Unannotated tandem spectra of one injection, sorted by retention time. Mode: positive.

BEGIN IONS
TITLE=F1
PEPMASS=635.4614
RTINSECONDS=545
115.0747 16
115.1089 22
117.0911 28
173.1512 34
174.1538 21
175.1262 20
267.1137 22
283.2622 100
330.2294 15
337.1066 38
626.9762 40
627.0860 16
627.4742 33
627.9657 20
629.4410 21
631.9466 15
632.2919 18
632.4612 15
632.5830 46
633.4117 31
633.5073 25
633.5739 25
END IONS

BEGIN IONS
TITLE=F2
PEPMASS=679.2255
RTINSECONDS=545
283.2567 5
284.2657 2
327.0726 2
337.1028 45
338.1060 10
339.1095 2
365.1334 100
366.1363 23
367.1434 7
383.1397 3
384.1418 2
439.2012 5
440.1978 2
477.3790 2
501.3647 2
663.4553 12
664.4531 4
665.4587 3
675.4355 2
676.6070 5
677.4717 5
677.5952 2
END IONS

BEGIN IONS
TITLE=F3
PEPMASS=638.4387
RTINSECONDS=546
99.0801 6
115.1100 20
141.1109 7
173.1537 8
175.1307 7
185.1321 6
195.0959 6
231.1938 5
233.1736 9
267.1624 5
299.7273 6
337.1004 6
626.9707 26
627.4785 23
627.9734 12
629.4575 11
629.9473 8
631.2150 5
634.4394 6
635.4841 100
635.9913 67
636.4916 49
END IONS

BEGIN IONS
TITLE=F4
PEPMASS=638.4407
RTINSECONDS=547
115.1105 16
117.0883 16
118.0929 6
173.1509 35
175.1376 8
231.1933 11
233.1745 6
266.1430 6
327.7639 7
356.7822 9
365.1393 9
429.2733 7
617.4503 8
623.5066 6
626.9731 31
627.4828 23
627.9815 9
629.4443 7
635.4865 100
635.9894 83
636.4882 71
636.5794 6
END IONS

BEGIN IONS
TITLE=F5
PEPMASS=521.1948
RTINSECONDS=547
105.0336 54
133.0969 46
150.9702 54
165.0545 61
177.1136 46
178.0886 93
188.1007 56
199.1209 54
219.1169 51
235.1331 61
251.0604 56
263.1965 49
379.2119 51
383.2607 32
418.4930 61
477.3066 56
479.3898 68
507.4195 49
518.3027 59
519.3497 56
519.3956 100
END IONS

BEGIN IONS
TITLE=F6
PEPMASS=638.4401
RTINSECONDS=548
115.1095 6
173.1507 9
174.1518 5
175.1290 6
231.1902 9
272.1996 5
289.2346 6
298.7447 7
299.2383 7
301.2105 5
327.7566 6
338.1013 6
626.9760 21
627.4748 19
627.9774 12
629.4526 9
629.9620 8
630.4498 7
634.9830 5
635.4880 85
635.9902 100
636.4886 48
END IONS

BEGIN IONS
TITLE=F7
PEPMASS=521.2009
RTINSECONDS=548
98.9852 36
124.0471 45
125.0900 45
175.1085 36
177.0884 45
178.0940 38
185.1457 42
193.1155 35
203.1331 35
207.0652 35
217.0002 35
256.2406 35
272.1904 40
281.2854 38
352.8227 35
378.1965 56
383.2577 35
398.3407 42
411.2606 45
477.3063 49
478.3144 55
519.3976 100
END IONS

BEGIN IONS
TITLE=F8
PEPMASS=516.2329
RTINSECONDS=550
74.9597 7
105.0317 38
123.0410 16
129.0500 8
136.1163 7
175.0168 14
177.0891 100
178.0896 14
205.1186 7
225.0364 9
257.1325 7
315.1942 9
320.6819 8
357.3333 10
366.1378 9
377.1951 17
379.2928 10
469.4284 7
477.3129 12
479.4055 8
480.7952 8
497.3486 8
END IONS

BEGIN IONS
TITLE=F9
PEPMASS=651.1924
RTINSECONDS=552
112.0493 3
137.0899 4
150.0872 4
159.1191 3
173.1591 4
178.0860 3
191.1725 4
201.1600 3
204.1545 3
214.1559 4
221.1375 3
232.1967 3
317.2235 4
323.2910 7
337.1020 100
338.1057 18
343.2571 3
361.2360 7
395.3859 3
648.5544 5
649.4952 3
649.5425 5
END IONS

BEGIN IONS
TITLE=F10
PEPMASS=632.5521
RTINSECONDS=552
173.1525 15
177.1480 9
204.1545 9
214.1511 16
231.1919 9
233.1732 17
261.7052 11
269.7146 17
283.2610 100
284.2637 11
289.2317 8
295.1875 9
307.2443 14
319.2522 9
347.2717 10
365.1263 14
405.3169 9
413.3858 13
587.9035 8
613.4826 10
626.9700 9
629.4608 14
END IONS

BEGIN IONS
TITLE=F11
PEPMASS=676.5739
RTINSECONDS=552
183.2138 2
283.2602 19
284.2652 5
285.2639 2
299.1219 2
305.2079 2
309.2732 2
331.2418 2
337.1017 45
337.1990 2
338.1042 9
347.2246 3
365.1334 100
366.1342 11
383.1306 2
395.3591 3
420.6840 2
429.3116 2
463.3315 2
477.3713 3
593.4845 2
654.5845 2
END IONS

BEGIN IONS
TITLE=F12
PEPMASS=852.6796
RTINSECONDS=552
101.0570 11
116.0793 10
117.0904 12
123.1166 9
144.0979 10
209.1330 9
219.1581 12
263.1996 9
269.7227 10
283.2609 100
284.2651 10
285.2691 15
327.7556 10
365.1282 17
509.3156 12
670.3915 10
765.5590 13
779.5533 11
848.6024 11
849.6752 10
850.0885 9
850.6657 11
END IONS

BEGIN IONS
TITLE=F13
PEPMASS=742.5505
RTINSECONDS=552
135.1145 19
136.1227 8
173.1487 10
185.1322 8
193.1762 8
250.2516 25
262.2495 100
263.2512 22
309.2769 22
310.2801 9
401.2904 8
458.3125 9
488.3271 10
544.5073 16
562.5153 61
563.5211 31
661.5208 12
724.5664 86
725.5754 38
726.5817 10
739.0933 10
740.6368 10
END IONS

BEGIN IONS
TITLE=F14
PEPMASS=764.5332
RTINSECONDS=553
123.0835 28
137.0597 24
141.1169 33
173.1479 43
183.1143 26
188.1552 23
191.1431 24
199.1658 24
209.1474 23
241.1489 23
280.1607 23
283.2585 100
284.2619 35
348.2887 35
365.1352 36
367.2058 37
463.3036 22
505.4107 22
581.3514 22
761.2524 23
761.5556 25
762.1194 26
END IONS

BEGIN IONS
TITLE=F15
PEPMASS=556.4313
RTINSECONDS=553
109.0642 11
125.1301 10
135.0768 8
149.0950 8
163.1139 8
165.1286 10
169.1614 9
209.1159 13
229.1590 10
246.1140 10
254.1381 14
261.1009 8
285.2673 10
299.2561 10
338.1051 9
494.3824 9
519.4047 14
521.4188 100
522.4184 55
539.4454 11
540.4268 11
554.4750 13
END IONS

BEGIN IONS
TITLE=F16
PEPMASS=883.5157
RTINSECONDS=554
95.0842 26
111.0394 44
117.0870 26
173.1521 29
177.0905 43
183.1170 29
195.0988 27
208.1050 30
298.7371 38
329.2801 29
337.1043 75
339.3204 36
365.1287 100
545.2335 45
546.2363 35
594.3860 35
761.5114 37
879.6129 44
879.7182 51
880.6266 66
880.7240 34
881.5665 32
END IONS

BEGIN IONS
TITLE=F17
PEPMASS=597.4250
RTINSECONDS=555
91.0490 9
109.0664 10
121.0999 14
123.0417 10
128.9597 9
137.1295 10
141.1154 12
183.1002 15
191.1012 9
211.1274 10
211.1505 10
214.1541 9
258.1953 9
265.2617 10
277.1880 13
287.1880 10
297.2416 9
361.7252 11
367.1374 9
411.3606 100
412.3622 25
466.3666 9
END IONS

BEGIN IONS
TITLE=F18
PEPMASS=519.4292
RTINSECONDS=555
98.9835 22
105.0315 100
123.0395 27
135.9308 20
142.1689 28
177.0904 96
178.0913 86
205.1244 28
239.1382 36
251.0448 25
363.9861 20
365.1477 23
366.1324 19
377.1915 28
378.1888 44
379.2002 19
379.2903 33
380.3084 19
385.8223 21
453.3929 23
486.8434 21
517.3956 37
END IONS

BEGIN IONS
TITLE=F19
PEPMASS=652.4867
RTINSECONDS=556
120.0868 3
121.1020 6
125.0956 4
147.1087 6
173.1513 4
223.1297 6
231.1990 3
239.1309 4
252.1579 4
283.2649 4
307.1491 5
307.2655 4
308.1534 4
321.2446 9
337.1016 100
338.1043 30
339.1053 12
344.2303 4
361.2329 13
379.2465 6
411.3595 11
649.4951 5
END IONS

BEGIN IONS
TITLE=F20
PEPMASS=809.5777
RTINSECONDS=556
115.1099 11
136.0045 9
163.0707 8
173.1505 23
177.0872 14
226.9523 8
231.1948 13
281.2387 12
283.1223 8
283.2600 100
284.2628 24
311.0815 9
312.1450 8
317.1599 8
365.1291 15
401.2120 9
417.1893 8
573.3879 8
806.5522 9
806.6517 9
807.1125 8
807.5564 14
END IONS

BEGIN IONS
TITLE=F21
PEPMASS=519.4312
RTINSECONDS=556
98.9878 16
105.0315 48
106.0364 13
123.0398 14
137.0364 12
141.1626 21
173.0911 13
175.1137 16
177.0888 100
178.0927 24
239.1355 21
272.1740 13
277.1791 13
367.1754 14
377.1936 23
477.3067 18
483.3303 12
489.4525 13
489.8176 14
493.4412 14
498.4399 13
506.7749 12
END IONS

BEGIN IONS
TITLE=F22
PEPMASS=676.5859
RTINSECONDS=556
127.0712 2
233.1751 2
267.1097 2
283.2609 22
284.2625 6
301.1783 2
335.2877 2
337.1021 72
338.1046 8
344.2820 2
361.2418 3
365.1326 100
366.1375 30
377.2306 2
383.1425 4
395.3634 2
399.3015 2
436.3391 2
447.8135 2
478.3918 3
577.8956 2
673.4874 3
END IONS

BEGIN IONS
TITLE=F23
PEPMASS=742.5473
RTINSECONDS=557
185.1200 8
214.1541 8
262.2511 58
263.2533 18
269.7163 10
280.2635 10
309.2743 22
311.2850 8
337.1188 9
487.3260 9
544.5131 9
547.5195 8
562.5159 36
563.5213 18
580.5455 9
724.5727 100
725.5062 10
725.5771 43
726.5698 12
738.5704 9
739.5087 9
739.5861 9
END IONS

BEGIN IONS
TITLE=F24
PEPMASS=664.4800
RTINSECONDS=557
115.1117 56
124.1202 31
175.1320 43
214.1599 29
227.1261 28
273.1753 29
284.2676 28
359.2262 28
365.1333 100
389.2429 37
405.2390 29
425.2636 30
427.2997 46
495.2484 29
655.9915 51
656.4990 39
658.4821 33
661.4543 57
661.4899 66
661.5309 36
662.4755 39
662.5449 47
END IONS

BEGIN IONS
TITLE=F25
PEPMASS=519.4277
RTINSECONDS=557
98.9823 40
105.0319 23
123.0461 12
148.0482 11
177.0903 100
178.0943 14
232.2029 11
239.1372 16
255.1534 11
265.2454 11
270.3044 9
281.1254 12
290.8281 9
337.1480 11
377.1953 21
379.2935 18
460.8187 10
475.8427 9
503.4817 10
516.3484 21
517.3631 16
517.4630 22
END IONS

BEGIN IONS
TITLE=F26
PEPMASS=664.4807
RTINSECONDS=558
115.1090 14
117.0882 36
129.0477 13
173.1507 100
174.1573 14
175.1308 18
233.1731 27
272.1931 21
311.2884 16
365.1346 47
366.1357 25
371.2379 14
413.3678 13
655.9948 95
656.4922 34
656.9976 48
658.9641 13
661.4824 22
661.5183 39
661.9982 21
662.4019 18
662.4926 27
END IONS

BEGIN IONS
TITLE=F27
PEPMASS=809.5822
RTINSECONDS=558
115.1109 17
117.0884 26
134.0873 11
175.1295 16
205.1044 11
235.1050 9
283.2606 100
284.2677 55
291.2113 10
328.2921 9
338.1013 9
365.1322 19
366.1295 10
406.3122 10
407.3468 10
423.3469 12
499.3405 14
721.3450 10
768.5961 12
806.5674 18
806.6797 18
807.5638 11
END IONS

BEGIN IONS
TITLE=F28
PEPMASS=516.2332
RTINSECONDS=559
98.9812 13
105.0331 25
123.0416 10
123.1188 6
131.1044 6
141.1159 6
141.1631 6
142.1641 6
177.0885 100
178.0942 15
179.0956 10
235.1447 6
239.1405 17
249.0546 6
321.1698 7
329.1897 6
351.1627 6
372.4131 6
377.1885 19
378.1962 10
474.3778 6
493.8387 7
END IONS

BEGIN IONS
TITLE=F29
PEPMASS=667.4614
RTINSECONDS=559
115.1101 9
117.0891 10
173.1519 18
231.1913 6
233.1720 5
241.1921 5
255.1543 3
289.2318 4
298.7392 4
337.0997 3
365.1340 9
601.4302 3
655.9953 17
656.4950 12
656.9917 5
658.4691 8
658.8121 3
658.9802 7
664.5103 95
664.6423 5
665.0096 100
665.5092 49
END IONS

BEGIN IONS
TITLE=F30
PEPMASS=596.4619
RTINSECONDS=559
75.9094 9
101.0590 10
121.0364 11
121.1021 9
125.0552 14
125.0945 13
133.0991 14
153.0908 12
169.0876 12
169.1252 11
175.1522 15
183.0993 23
185.0997 9
195.1001 28
213.1096 18
277.1752 30
293.1687 11
295.1884 100
296.1896 11
297.1949 15
593.5149 13
594.5190 10
END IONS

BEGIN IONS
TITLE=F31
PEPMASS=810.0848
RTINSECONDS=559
111.1148 11
115.1090 15
117.0886 49
173.1520 22
197.1089 10
233.1756 10
281.2421 10
283.2600 100
284.2633 31
284.3011 10
307.2711 11
308.8658 10
337.1022 28
365.1338 12
369.2484 17
375.2847 10
498.3468 10
499.3415 28
555.3226 12
586.5402 11
807.5253 12
807.5689 12
END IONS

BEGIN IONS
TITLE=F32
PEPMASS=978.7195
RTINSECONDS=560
107.0833 39
109.0983 39
113.0957 40
161.1344 40
165.1440 42
173.1148 40
231.2133 48
241.1412 42
241.1984 40
263.2321 56
277.2192 81
295.2237 58
309.2749 56
335.2187 89
595.4772 40
631.4890 52
645.4780 50
671.4793 100
685.4709 90
686.4642 52
976.2090 52
976.7043 60
END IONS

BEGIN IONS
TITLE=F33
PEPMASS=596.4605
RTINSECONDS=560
111.0792 16
125.0945 17
135.1162 10
149.0927 17
167.1039 19
183.1017 16
195.1002 35
213.1066 16
259.1649 10
277.1790 38
278.1800 14
283.1425 15
293.1766 18
295.1884 100
296.1942 15
339.2944 10
365.1354 11
367.2327 10
553.4230 11
593.4404 16
593.5117 21
594.4368 11
END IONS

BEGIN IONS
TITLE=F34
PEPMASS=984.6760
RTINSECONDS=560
111.0436 21
138.0951 20
155.1071 29
163.1368 20
231.2043 20
277.2256 21
280.2395 25
311.2115 40
322.2434 24
330.2369 21
335.2133 87
336.2160 21
375.2446 31
648.4851 22
671.4839 68
685.4627 100
686.4540 50
757.4999 21
963.7266 23
980.7732 36
981.7244 41
982.7822 27
END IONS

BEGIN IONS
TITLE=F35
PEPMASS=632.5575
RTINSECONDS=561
117.0883 5
135.9193 7
137.1319 5
147.0605 6
161.1091 6
173.1566 5
283.2608 100
284.2646 29
299.2440 7
329.2657 6
337.1085 8
338.2608 5
341.2666 27
342.2728 6
406.2964 7
408.3790 6
433.3477 8
435.3473 6
576.5131 6
615.5516 7
629.4582 7
630.4711 11
END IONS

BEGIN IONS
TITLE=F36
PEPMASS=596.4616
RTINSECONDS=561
109.0976 7
125.0947 9
133.0969 7
146.1024 7
149.0906 7
157.0970 8
167.1054 8
183.1016 7
195.0983 18
213.1120 8
253.1375 6
259.1647 10
277.1776 36
278.1800 6
293.1632 10
294.1762 7
295.1877 100
296.1898 22
297.1883 8
411.3586 83
412.3655 25
579.4785 7
END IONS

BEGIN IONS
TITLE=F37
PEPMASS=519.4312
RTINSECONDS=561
98.9820 90
105.0309 62
137.0387 13
141.1632 66
142.1676 15
156.0965 13
177.0876 100
178.0933 24
217.1202 15
239.1355 45
240.1415 17
257.1516 15
321.1733 13
323.2913 26
365.1316 23
377.1935 23
378.2067 21
379.2945 45
477.3022 41
516.3436 16
517.3304 15
517.3663 23
END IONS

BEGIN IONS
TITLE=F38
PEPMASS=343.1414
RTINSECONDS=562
105.0324 26
106.0354 9
107.0410 3
144.1170 4
160.9854 4
163.0732 100
164.0772 10
165.0774 4
219.0462 4
307.1548 3
319.9061 5
327.0717 13
341.2701 2
END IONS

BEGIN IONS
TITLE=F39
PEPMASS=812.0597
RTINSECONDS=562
117.0877 12
173.1519 10
174.1599 8
175.1322 7
231.1953 10
232.1954 9
279.0838 9
283.2620 69
284.2647 27
295.0792 9
307.2501 8
337.1018 8
338.1040 8
365.1321 13
499.3368 9
499.3721 17
500.3370 7
643.4393 12
808.6860 38
809.6130 100
809.6874 33
810.1133 92
END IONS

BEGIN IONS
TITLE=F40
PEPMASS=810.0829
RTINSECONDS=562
115.1109 12
117.0876 8
133.0825 11
173.1489 12
175.1373 8
201.1135 6
227.2450 7
231.1975 14
232.1967 9
279.0843 7
283.2612 100
284.2632 22
285.2672 7
307.2605 7
337.0983 12
349.2577 8
429.2861 7
499.3394 10
499.3763 13
801.5920 9
806.5837 7
807.5259 6
END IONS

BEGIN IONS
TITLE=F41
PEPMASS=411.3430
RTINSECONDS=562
111.1147 30
134.1057 18
135.0814 19
137.1294 18
141.1112 17
155.0995 17
162.1351 20
163.1443 23
177.0883 100
178.0877 27
187.1475 31
188.0325 18
190.9059 20
195.1181 30
197.1265 19
203.1755 18
222.0756 19
251.0456 69
252.0367 20
273.1646 24
279.1586 18
366.0598 19
END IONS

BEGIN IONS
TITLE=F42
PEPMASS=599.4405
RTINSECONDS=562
105.0652 2
107.0479 4
107.0815 3
109.1006 3
121.0984 3
135.1122 3
157.1010 4
163.1201 3
167.1064 2
195.0990 8
225.1646 3
261.1072 3
271.2038 2
277.1742 2
295.1876 8
296.1905 6
317.1695 5
365.1355 3
411.3591 100
412.3617 42
413.3686 5
414.3716 2
END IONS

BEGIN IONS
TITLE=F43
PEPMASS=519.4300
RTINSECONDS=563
98.9827 37
105.0311 17
105.0673 9
107.0348 9
122.8696 10
141.1614 35
163.0717 12
164.0753 12
177.0885 100
178.0880 25
239.1371 45
240.1403 21
295.8026 11
321.1662 9
323.2913 28
377.1921 15
379.2895 33
412.8262 9
437.1407 9
477.3112 10
487.4003 9
516.3672 15
END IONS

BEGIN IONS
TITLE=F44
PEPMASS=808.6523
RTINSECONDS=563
115.1109 23
117.0910 19
123.1210 9
173.1513 27
231.1918 20
233.1752 18
243.1688 9
269.7202 19
283.2601 100
284.2646 28
289.2330 24
298.7387 14
311.2177 10
328.2540 14
356.7846 9
429.2744 12
796.4329 11
800.9560 9
801.1170 9
801.6066 12
805.5417 9
806.6710 14
END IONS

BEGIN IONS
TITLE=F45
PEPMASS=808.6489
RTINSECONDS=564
115.1095 9
133.0809 16
141.1127 19
173.1525 51
175.1311 13
215.1444 10
231.1912 18
283.2606 100
284.2654 27
290.2426 9
298.7371 12
301.7306 10
311.2183 12
327.7578 13
330.2330 10
366.1335 10
389.2663 11
443.8491 12
463.3657 12
465.4265 9
801.0939 9
804.5694 9
END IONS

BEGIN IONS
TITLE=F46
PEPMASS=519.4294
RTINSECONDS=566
98.9826 97
105.0308 20
141.1622 53
142.1653 14
163.0732 11
177.0888 100
178.0924 20
239.1031 8
239.1378 62
240.1420 21
255.2327 7
257.1483 11
323.2929 11
337.0943 8
377.1969 13
378.1997 11
379.1983 8
379.2955 34
380.2977 16
477.3042 10
516.3430 8
517.3351 10
END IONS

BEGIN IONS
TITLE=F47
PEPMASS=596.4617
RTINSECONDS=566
97.0660 6
111.0751 8
121.0613 8
125.0936 8
133.0969 7
139.1112 6
153.0865 9
165.0871 7
167.0999 6
173.1303 6
183.0972 20
213.1099 10
240.1680 5
259.1669 8
277.1751 41
278.1821 7
293.1744 7
295.1876 100
296.1916 39
297.2393 8
441.3126 6
593.5015 6
END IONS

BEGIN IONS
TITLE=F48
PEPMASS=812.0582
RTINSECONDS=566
115.1101 12
117.0889 7
118.0886 8
133.0879 5
173.1511 19
175.1285 7
207.0966 5
233.1736 11
267.0811 6
280.0870 7
283.2601 60
284.2653 26
313.0974 6
349.2577 5
353.1494 6
365.1352 6
371.2475 5
541.4299 5
808.6813 36
809.6115 100
809.6855 21
810.1130 89
END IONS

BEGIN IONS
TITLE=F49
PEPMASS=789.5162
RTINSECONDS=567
177.0919 51
187.0775 33
196.1248 37
205.0771 38
208.1031 57
235.0911 56
249.1048 38
251.0894 54
309.2774 100
337.0971 39
353.1582 49
377.1894 42
453.3824 39
519.4884 33
565.3138 37
626.5718 58
674.4365 40
677.4228 38
678.4124 34
786.6017 61
787.5733 52
787.6155 86
END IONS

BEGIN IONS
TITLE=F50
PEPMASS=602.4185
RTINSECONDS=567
213.1602 50
225.1063 52
255.1724 52
261.1126 52
261.2198 46
267.2112 44
273.2049 44
293.8433 46
298.2355 60
303.0963 46
315.1513 48
317.1690 84
318.1741 84
365.1322 66
366.1334 98
413.2911 50
502.8573 50
545.4020 52
584.4860 48
599.4276 100
600.4391 50
600.5284 52
END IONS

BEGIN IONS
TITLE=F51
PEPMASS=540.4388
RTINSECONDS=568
99.0413 7
101.0590 8
125.0589 5
133.1009 10
147.1172 6
151.1071 6
153.1227 5
165.1278 5
175.1090 10
193.1210 26
194.1233 6
195.1368 5
211.1308 100
212.1323 13
213.1515 4
258.1697 4
401.2785 6
456.0808 4
495.3843 6
537.1727 6
538.1877 5
538.4246 5
END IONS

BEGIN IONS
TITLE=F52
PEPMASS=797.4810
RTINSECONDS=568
118.0908 37
123.0439 57
135.1161 38
143.1021 38
175.1322 40
183.1385 37
204.1404 37
211.1216 38
272.2233 38
281.2208 41
283.9359 43
294.2081 43
307.2537 38
327.7547 100
331.7415 38
411.9181 37
461.2328 38
545.2422 56
725.5378 37
763.4594 40
795.5323 44
795.6292 44
END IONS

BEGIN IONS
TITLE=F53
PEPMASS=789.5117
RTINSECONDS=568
105.0694 22
145.0685 28
177.0864 57
233.0761 31
236.1000 26
279.0863 27
309.2754 100
337.1039 50
353.1597 31
354.1624 28
409.2231 32
453.3977 45
503.2994 24
505.2793 35
509.2471 23
596.4217 22
597.4224 33
608.5589 30
626.5681 26
786.5715 29
787.5792 51
787.6224 44
END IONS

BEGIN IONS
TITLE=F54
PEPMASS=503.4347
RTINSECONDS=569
137.0341 7
151.0484 5
165.0647 5
167.0785 5
175.0163 6
177.1110 6
195.1182 6
223.1444 100
224.1479 19
232.8850 6
265.9713 7
337.0955 7
363.2967 21
364.3045 7
365.1407 5
417.7979 5
439.8513 5
455.3253 5
460.3665 5
501.3181 5
END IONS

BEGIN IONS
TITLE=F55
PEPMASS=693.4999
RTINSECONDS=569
115.1111 10
133.0809 8
173.1495 17
255.2276 15
269.1583 8
272.1937 7
297.2715 8
301.2129 8
301.7134 7
351.2112 11
356.7773 14
359.2245 7
365.1320 8
394.2365 9
555.4023 8
580.3849 9
685.0345 7
689.4944 12
690.5042 21
690.5988 7
691.0032 8
691.5065 100
END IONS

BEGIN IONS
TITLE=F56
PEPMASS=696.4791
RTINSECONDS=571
115.1113 10
117.0904 11
173.1515 15
174.1557 4
175.1311 9
255.2290 5
289.2334 4
309.2740 4
327.7502 5
328.2526 5
335.2451 4
685.0117 6
685.5198 12
686.0235 8
686.5206 6
687.5018 5
687.9993 5
693.5290 76
693.8639 4
694.0317 100
694.3370 4
694.5349 40
END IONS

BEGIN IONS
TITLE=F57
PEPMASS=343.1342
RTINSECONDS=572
105.0318 37
106.0358 3
107.0390 5
134.0759 5
163.0744 100
164.0778 15
165.0805 8
205.1158 4
221.2263 5
255.0835 5
260.1669 4
267.1625 4
291.2318 5
308.1989 4
327.0800 8
341.2596 5
END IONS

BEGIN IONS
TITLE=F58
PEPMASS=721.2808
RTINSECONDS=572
149.1267 15
158.9612 10
173.0938 10
173.1278 10
177.0899 12
283.1926 13
283.2595 100
284.2636 17
307.2558 18
308.2674 22
312.2258 13
349.2207 10
365.1323 20
377.1915 15
381.1048 13
382.0746 10
600.2916 14
605.4644 10
687.1325 11
718.5273 15
718.6259 13
719.5262 10
END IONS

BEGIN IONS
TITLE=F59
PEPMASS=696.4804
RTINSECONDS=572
115.1109 7
117.0909 3
173.1510 9
175.1297 3
231.1940 8
255.2256 3
256.2311 3
269.7154 6
281.2473 3
289.2375 4
298.7361 2
310.2835 4
365.1366 3
381.1039 3
685.0134 14
685.5164 8
686.0217 3
687.4922 3
693.5289 96
693.6108 3
694.0304 100
694.5342 46
END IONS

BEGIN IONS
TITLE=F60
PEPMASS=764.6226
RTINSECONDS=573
123.9387 6
157.1191 6
164.0751 7
175.1313 10
183.1412 6
192.0643 7
215.1648 7
233.1711 7
269.7179 7
279.1919 6
283.2600 100
284.2649 14
307.2546 8
327.7557 10
421.2279 11
491.3369 6
554.3972 7
732.6346 7
745.6557 7
761.6317 7
762.6260 20
762.6639 17
END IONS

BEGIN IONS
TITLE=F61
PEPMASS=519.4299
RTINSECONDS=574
98.9821 96
105.0311 22
106.0344 6
110.1028 6
141.1615 46
142.1623 5
177.0887 54
177.1270 5
178.0936 16
214.1513 5
236.1428 6
239.1387 100
241.1429 7
265.9616 5
323.1863 5
377.1914 15
378.1950 9
379.2946 70
380.3004 19
381.3012 7
382.3235 6
478.0704 6
END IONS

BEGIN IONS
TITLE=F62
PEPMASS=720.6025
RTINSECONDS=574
105.0323 30
121.1021 9
177.0866 15
243.1731 9
269.7197 10
272.1905 10
281.2399 14
283.2617 100
284.2660 33
291.7206 9
304.1600 9
305.2046 11
307.2594 11
308.2610 11
378.1963 16
381.1094 22
395.8963 9
505.6077 9
683.5797 12
684.5875 12
717.3569 12
717.5064 15
END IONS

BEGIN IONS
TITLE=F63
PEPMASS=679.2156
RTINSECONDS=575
131.0840 2
173.1482 2
177.0849 2
241.1954 2
267.1529 2
283.2595 7
284.2656 2
309.2783 2
327.7559 2
337.1027 51
337.3013 2
338.1060 12
339.1065 2
365.1342 100
366.1368 25
367.1378 5
439.2045 2
665.5261 2
676.4727 2
676.6040 5
676.9940 2
677.4975 2
END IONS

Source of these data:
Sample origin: Homo sapiens
Acquired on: maXis
Material: skin swab
Project: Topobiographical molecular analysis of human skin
